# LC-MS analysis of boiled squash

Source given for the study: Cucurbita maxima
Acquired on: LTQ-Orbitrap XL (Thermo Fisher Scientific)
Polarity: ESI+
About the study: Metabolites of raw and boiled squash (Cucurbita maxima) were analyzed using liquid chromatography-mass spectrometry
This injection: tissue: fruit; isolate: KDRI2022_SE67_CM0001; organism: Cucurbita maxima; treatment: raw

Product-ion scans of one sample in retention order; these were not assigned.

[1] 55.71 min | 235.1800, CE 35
```
86.045	1000
87.109	55
```

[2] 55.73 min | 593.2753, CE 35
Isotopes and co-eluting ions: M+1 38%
```
460.342	12
461.371	22
462.388	11
473.354	17
474.329	14
533.348	1000
534.303	711
535.322	19
547.301	17
548.252	13
561.245	16
562.267	13
564.436	19
565.303	35
566.305	22
575.215	24
576.256	22
```

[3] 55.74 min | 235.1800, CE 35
```
85.975	1000
87.040	47
```

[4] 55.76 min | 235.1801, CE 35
```
86.068	1000
87.149	51
```

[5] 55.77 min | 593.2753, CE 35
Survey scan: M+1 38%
```
460.422	10
461.351	23
473.347	21
492.317	11
533.317	1000
534.348	313
535.206	11
547.409	13
561.291	22
564.362	19
565.276	30
566.421	12
575.249	24
576.298	10
```

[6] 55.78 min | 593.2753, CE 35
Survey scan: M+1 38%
```
460.295	12
461.349	24
462.362	16
473.309	18
474.304	13
533.328	1000
534.282	808
535.304	42
547.268	16
548.364	15
561.257	20
562.317	15
564.282	13
565.280	37
566.297	29
575.230	21
576.291	22
```

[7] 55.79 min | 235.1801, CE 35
```
86.062	1000
87.108	51
```

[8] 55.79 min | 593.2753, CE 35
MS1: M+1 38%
```
460.340	13
461.331	22
473.362	17
531.210	10
533.327	1000
534.313	323
547.362	15
561.269	15
564.262	14
565.276	28
575.225	22
576.274	11
```

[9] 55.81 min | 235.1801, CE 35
```
86.037	1000
87.087	59
```

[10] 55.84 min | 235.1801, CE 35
```
86.058	1000
87.112	57
```

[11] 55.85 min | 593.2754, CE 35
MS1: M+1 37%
```
460.298	12
461.333	19
473.365	19
492.321	10
515.277	12
531.332	13
533.324	1000
534.303	340
547.356	15
561.310	18
564.151	17
565.237	34
566.421	11
575.245	23
```

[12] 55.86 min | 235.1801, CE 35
```
86.050	1000
87.110	51
```
